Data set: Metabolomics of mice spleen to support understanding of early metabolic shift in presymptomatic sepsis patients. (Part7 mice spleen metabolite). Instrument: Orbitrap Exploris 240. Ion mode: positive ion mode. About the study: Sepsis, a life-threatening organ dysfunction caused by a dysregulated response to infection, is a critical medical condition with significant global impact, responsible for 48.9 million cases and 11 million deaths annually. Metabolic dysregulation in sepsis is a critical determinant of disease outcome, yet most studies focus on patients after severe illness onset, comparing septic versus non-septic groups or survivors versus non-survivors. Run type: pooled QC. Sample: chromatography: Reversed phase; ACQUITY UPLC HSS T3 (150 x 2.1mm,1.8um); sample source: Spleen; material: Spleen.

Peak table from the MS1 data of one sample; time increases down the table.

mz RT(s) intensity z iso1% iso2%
213.160 427 4.4e5 - - -
184.133 427 2.9e5 - - -
306.155 427 2.7e5 - - -
159.065 428 2.6e6 1 6 -
852.944 428 2.2e6 - - -
852.693 428 2.0e6 2 79 -
627.688 428 1.6e6 3 125 -
852.442 428 1.2e6 1 62 -
219.138 428 8.4e5 - - -
533.341 428 8.4e5 2 50 -
682.556 428 8.1e5 - - -
682.356 428 5.8e5 - - -
280.238 428 4.8e5 - - -
682.757 428 4.5e5 - - -
682.156 428 4.3e5 - - -
921.669 429 1.3e6 - - -
555.354 429 7.9e5 2 69 -
780.441 429 7.8e5 - - -
780.691 429 7.5e5 - - -
373.090 429 5.7e5 - - -
366.176 429 5.3e5 - - -
335.134 429 5.2e5 - - -
780.190 429 4.5e5 - - -
229.143 429 4.5e5 - - -
904.262 429 4.2e5 - - -
301.162 429 4.0e5 - - -
780.943 429 3.3e5 - - -
768.393 429 2.1e6 - - -
768.225 429 1.7e6 3 116 -
921.869 429 1.3e6 - - -
768.727 429 1.2e6 - - -
922.070 429 1.2e6 - - -
332.197 429 9.3e5 - - -
229.227 429 8.9e5 - - -
922.271 429 8.7e5 - - -
753.721 429 7.8e5 3 97 -
768.059 429 6.4e5 - - -
552.843 429 6.3e5 2 69 -
904.463 429 6.2e5 - - -
922.468 429 5.5e5 - - -
904.664 429 5.2e5 - - -
921.469 429 4.3e5 - - -
698.149 429 4.1e5 - - -
904.865 429 4.0e5 - - -
753.553 429 3.9e5 3 207 -
697.898 429 3.4e5 2 72 -
241.141 429 3.2e5 - - -
765.783 429 3.1e5 - - -
905.066 429 3.0e5 - - -
577.367 430 6.4e5 2 68 -
536.342 430 5.2e5 - - -
107.085 430 4.8e5 - - -
321.131 430 2.9e5 - - -
599.380 431 6.6e5 - - -
223.130 431 4.7e5 - - -
378.238 431 4.0e5 - - -
830.456 431 3.0e5 - - -
811.250 431 2.8e5 - - -
805.682 431 6.4e5 2 60 -
621.393 431 4.6e5 2 60 -
805.432 431 4.5e5 2 131 -
644.948 431 3.5e5 - - -
251.185 433 2.7e6 1 14 -
472.302 433 7.3e5 2 56 -
782.423 433 6.9e5 3 89 -
273.167 433 6.2e5 - - -
643.406 433 3.9e5 2 52 -
117.091 433 3.2e5 - - -
207.159 433 2.8e5 - - -
331.142 433 8.9e5 - - -
233.115 433 3.4e5 - - -
665.420 433 3.3e5 - - -
167.107 434 3.3e5 - - -
332.197 435 1.7e6 - - -
155.047 435 1.5e6 - - -
177.112 435 1.2e6 - - -
103.039 435 1.1e6 - - -
327.170 435 1.0e6 - - -
199.094 435 9.1e5 - - -
354.179 435 7.0e5 - - -
127.015 435 5.2e5 - - -
121.050 435 5.1e5 - - -
101.060 435 4.1e5 - - -
366.181 435 3.5e5 - - -
179.107 436 1.1e6 - - -
181.071 436 1.1e6 - - -
163.061 436 7.9e5 - - -
179.961 436 6.5e5 - - -
189.037 436 6.4e5 - - -
664.365 436 4.5e5 - - -
93.070 436 4.0e5 - - -
133.065 436 3.2e5 - - -
651.872 437 1.4e6 2 74 -
211.094 437 1.1e6 - - -
88.022 437 1.0e6 - - -
151.112 437 7.7e5 - - -
202.144 437 6.7e5 - - -
203.128 437 6.2e5 - - -
133.101 437 6.1e5 - - -
189.112 437 6.1e5 - - -
223.130 437 5.9e5 - - -
171.102 437 5.0e5 - - -
142.123 437 2.8e5 - - -
231.207 437 2.1e6 - - -
225.043 437 1.9e6 - - -
265.035 437 8.4e5 - - -
725.380 437 7.8e5 3 107 -
841.850 437 5.6e5 - - -
842.252 437 5.5e5 - - -
149.060 437 5.0e5 - - -
227.022 437 4.1e5 - - -
123.117 437 3.6e5 - - -
367.238 438 2.3e6 1 26 -
842.054 438 6.7e5 - - -
289.122 438 4.3e5 - - -
204.105 439 8.9e5 - - -
195.138 439 3.6e5 - - -
756.742 439 2.9e5 - - -
101.096 439 1.8e6 - - -
172.133 439 1.8e6 - - -
227.125 439 1.6e6 - - -
185.115 439 1.0e6 - - -
155.107 439 8.7e5 - - -
195.099 439 6.3e5 - - -
83.086 439 5.2e5 - - -
173.117 439 4.5e5 - - -
109.101 439 4.0e5 - - -
213.149 439 2.9e5 - - -
154.123 439 2.8e5 - - -
213.160 440 8.4e5 - - -
776.253 440 3.3e5 - - -
129.091 441 7.2e5 - - -
651.368 442 2.6e6 3 114 -
198.149 442 1.0e6 - - -
779.999 442 9.3e5 - - -
780.401 442 7.5e5 - - -
788.760 442 4.1e5 - - -
974.747 442 3.4e5 - - -
89.071 443 1.5e6 - - -
780.200 443 1.1e6 - - -
177.127 443 8.6e5 - - -
780.600 443 6.4e5 - - -
186.149 443 5.4e5 - - -
255.207 443 2.5e6 - - -
222.146 443 2.0e6 - - -
183.138 443 9.6e5 - - -
207.159 443 8.1e5 - - -
165.127 443 4.7e5 - - -
151.096 443 4.1e5 - - -
261.127 444 2.4e6 - - -
225.043 444 1.4e6 - - -
95.085 444 1.0e6 - - -
85.065 444 4.5e5 - - -
289.212 445 1.1e6 - - -
88.076 445 3.8e5 - - -
479.321 445 1.3e6 - - -
807.748 445 6.6e5 - - -
742.772 445 4.0e5 - - -
767.064 446 2.7e6 - - -
828.308 446 2.7e6 - - -
828.349 446 2.7e6 - - -
796.566 446 2.5e6 - - -
739.740 446 2.5e6 - - -
796.528 446 2.4e6 - - -
739.597 446 2.4e6 - - -
766.878 446 2.2e6 3 78 -
739.669 446 2.1e6 - - -
350.181 446 2.1e6 - - -
767.138 446 2.1e6 - - -
828.469 446 1.9e6 - - -
828.389 446 1.8e6 - - -
739.704 446 1.7e6 - - -
767.877 446 1.6e6 - - -
766.841 446 1.5e6 3 170 -
941.213 446 1.4e6 - - -
941.068 446 1.4e6 - - -
797.332 446 1.4e6 - - -
739.848 446 1.3e6 - - -
828.510 446 1.3e6 - - -
796.334 446 1.3e6 - - -
796.718 446 1.3e6 - - -
862.779 446 1.1e6 - - -
941.121 446 1.1e6 - - -
795.987 446 8.6e5 - - -
767.803 446 6.9e5 - - -
830.427 446 5.1e5 - - -
739.632 447 2.8e6 - - -
828.227 447 2.8e6 - - -
862.736 447 2.7e6 - - -
828.428 447 2.5e6 - - -
862.653 447 2.4e6 - - -
862.819 447 2.1e6 - - -
739.775 447 2.0e6 - - -
766.916 447 1.9e6 - - -
739.883 447 1.6e6 - - -
796.682 447 1.6e6 2 56 -
862.903 447 1.5e6 - - -
202.078 447 1.5e6 - - -
828.146 447 1.5e6 - - -
714.128 447 1.4e6 - - -
940.935 447 1.4e6 - - -
739.813 447 1.4e6 - - -
862.611 447 1.3e6 3 82 -
900.377 447 1.3e6 - - -
798.676 447 1.3e6 - - -
768.951 447 1.2e6 - - -
739.561 447 1.1e6 - - -
767.840 447 9.7e5 - - -
900.071 447 9.7e5 - - -
941.346 447 9.2e5 - - -
799.447 447 8.7e5 - - -
900.333 447 8.4e5 - - -
900.159 447 7.8e5 - - -
796.256 447 7.8e5 - - -
829.024 447 6.3e5 - - -
714.197 447 6.3e5 - - -
766.768 447 5.7e5 - - -
830.583 447 5.5e5 - - -
798.247 447 5.4e5 - - -
862.695 447 4.9e5 - - -
796.644 447 2.4e6 - - -
652.355 447 2.3e6 - - -
828.269 447 2.1e6 - - -
862.862 447 1.9e6 - - -
814.441 447 1.9e6 2 152 -
828.187 447 1.7e6 1 35 -
651.753 447 1.7e6 - - -
799.368 447 1.1e6 - - -
863.068 447 7.7e5 - - -
798.636 447 7.2e5 - - -
820.436 447 5.3e5 - - -
566.112 448 2.7e6 - - -
565.711 448 2.6e6 - - -
807.446 448 2.6e6 3 116 -
566.313 448 1.7e6 - - -
942.515 448 1.4e6 - - -
309.227 448 1.3e6 - - -
900.113 448 1.2e6 - - -
769.061 449 5.6e5 - - -
771.438 450 2.7e6 - - -
770.635 450 2.2e6 1 61 -
643.033 450 2.0e6 - - -
642.364 450 1.5e6 - - -
167.107 450 4.2e5 - - -
563.510 451 2.7e6 - - -
709.130 451 1.5e6 - - -
717.114 451 1.4e6 - - -
563.710 451 1.4e6 - - -
717.364 451 1.4e6 - - -
78.155 451 1.1e6 - - -
708.879 451 8.7e5 2 120 -
78.238 451 7.3e5 - - -
944.836 451 5.2e5 - - -
965.494 451 2.1e6 2 84 -
965.744 451 1.8e6 2 61 -
856.803 451 1.2e6 3 85 -
965.242 451 8.3e5 - - -
203.086 451 4.5e5 - - -
155.107 452 6.4e5 - - -
293.196 452 4.5e5 - - -
212.165 453 1.1e6 - - -
236.072 454 1.9e6 - - -
158.027 454 1.9e6 - - -
197.151 455 7.7e5 - - -
109.065 455 6.4e5 - - -
151.112 455 4.1e5 - - -
315.134 455 4.0e5 - - -
214.180 455 2.0e6 - - -
891.487 455 8.7e5 - - -
268.188 455 8.1e5 - - -
236.162 455 7.4e5 - - -
891.821 455 6.4e5 - - -
287.149 456 2.1e6 - - -
347.170 456 1.1e6 - - -
743.419 456 3.8e5 - - -
892.157 456 3.2e5 - - -
207.138 457 2.4e6 - - -
247.130 457 7.9e5 - - -
203.128 457 1.4e6 - - -
216.196 457 7.9e5 - - -
669.370 457 7.7e5 - - -
417.265 457 5.5e5 - - -
225.110 457 5.5e5 - - -
439.278 457 5.4e5 - - -
185.117 457 4.1e5 - - -
238.179 457 4.1e5 - - -
217.143 457 3.3e5 - - -
213.149 457 2.9e5 - - -
181.122 458 1.0e6 - - -
461.291 458 7.0e5 - - -
669.119 458 3.8e5 - - -
527.330 458 8.7e5 - - -
505.317 458 8.1e5 - - -
838.134 458 2.8e5 - - -
87.044 459 2.4e6 - - -
570.423 459 1.4e6 1 35 -
381.254 459 1.3e6 1 22 -
205.143 459 1.3e6 - - -
628.604 459 7.5e5 - - -
549.344 459 6.5e5 - - -
571.357 459 6.1e5 - - -
628.352 459 6.0e5 - - -
683.545 460 2.8e6 - - -
683.378 460 2.4e6 3 101 -
820.053 460 2.1e6 - - -
819.852 460 1.7e6 1 19 -
820.253 460 1.7e6 - - -
683.879 460 1.6e6 - - -
820.454 460 1.3e6 - - -
683.211 460 1.1e6 - - -
819.651 460 9.6e5 1 69 -
186.149 460 6.5e5 - - -
241.141 460 6.3e5 - - -
201.149 460 3.3e5 - - -
209.115 460 3.1e5 - - -
223.132 460 2.9e5 - - -
137.096 460 2.8e5 - - -
332.161 460 2.5e6 1 17 -
257.222 460 1.3e6 - - -
315.134 460 7.2e5 - - -
337.116 460 6.5e5 - - -
144.138 460 6.4e5 - - -
187.133 460 4.0e5 - - -
169.122 460 3.1e5 - - -
163.075 461 8.7e5 - - -
384.296 461 5.3e5 - - -
367.269 461 3.8e5 - - -
239.128 461 3.3e5 - - -
259.238 462 1.8e6 - - -
266.173 463 2.4e6 - - -
217.122 463 9.6e5 - - -
267.195 463 4.4e5 - - -
249.185 463 3.2e5 - - -
235.169 463 2.8e5 - - -
299.062 464 1.5e6 - - -
529.385 464 4.9e5 - - -
200.165 464 3.9e5 - - -
259.190 464 2.7e5 - - -
378.212 464 1.3e6 - - -
495.224 464 1.2e6 - - -
113.060 464 9.4e5 - - -
596.580 464 7.5e5 - - -
794.770 464 4.7e5 3 144 -
225.148 464 3.0e5 - - -
227.212 465 7.1e5 - - -
304.175 465 7.1e5 - - -
97.101 465 4.0e5 - - -
199.181 465 3.5e5 - - -
229.180 466 2.4e6 - - -
266.152 466 2.4e6 1 15 -
107.049 466 2.2e6 - - -
177.055 466 1.8e6 - - -
149.023 466 1.8e6 - - -
243.195 466 1.4e6 - - -
298.178 466 1.3e6 - - -
242.212 466 1.1e6 - - -
762.909 466 8.4e5 - - -
821.518 466 7.5e5 - - -
95.086 466 7.0e5 - - -
792.966 466 4.7e5 - - -
151.148 466 4.1e5 - - -
249.149 466 3.8e5 - - -
133.101 466 3.5e5 - - -
246.222 466 3.5e5 - - -
109.101 466 1.3e6 - - -
821.442 466 9.5e5 - - -
821.669 466 8.0e5 - - -
821.748 466 7.6e5 - - -
774.032 466 4.4e5 - - -
821.825 466 3.8e5 - - -
90.977 466 3.7e5 - - -
235.133 466 2.9e5 - - -
821.592 467 9.5e5 - - -
762.979 467 8.0e5 - - -
763.123 467 7.9e5 - - -
763.051 467 6.6e5 - - -
762.837 467 6.5e5 - - -
241.178 467 4.7e5 - - -
255.158 467 3.8e5 - - -
763.196 467 3.7e5 - - -
195.138 467 3.2e5 - - -
346.222 468 7.4e5 - - -
841.708 468 2.7e5 - - -
191.164 469 5.5e5 - - -
175.112 469 4.9e5 - - -
966.372 469 3.5e5 - - -
219.138 469 2.8e5 - - -
448.218 470 2.1e6 - - -
225.043 470 1.3e6 - - -
264.055 470 8.5e5 - - -
237.079 470 8.3e5 - - -
207.032 470 4.5e5 - - -
215.164 470 4.0e5 - - -
183.138 470 3.6e5 - - -
239.059 470 3.3e5 - - -
237.157 470 6.5e5 - - -
240.196 470 4.5e5 - - -
265.104 471 1.1e6 - - -
170.154 471 7.9e5 - - -
308.170 471 5.4e5 - - -
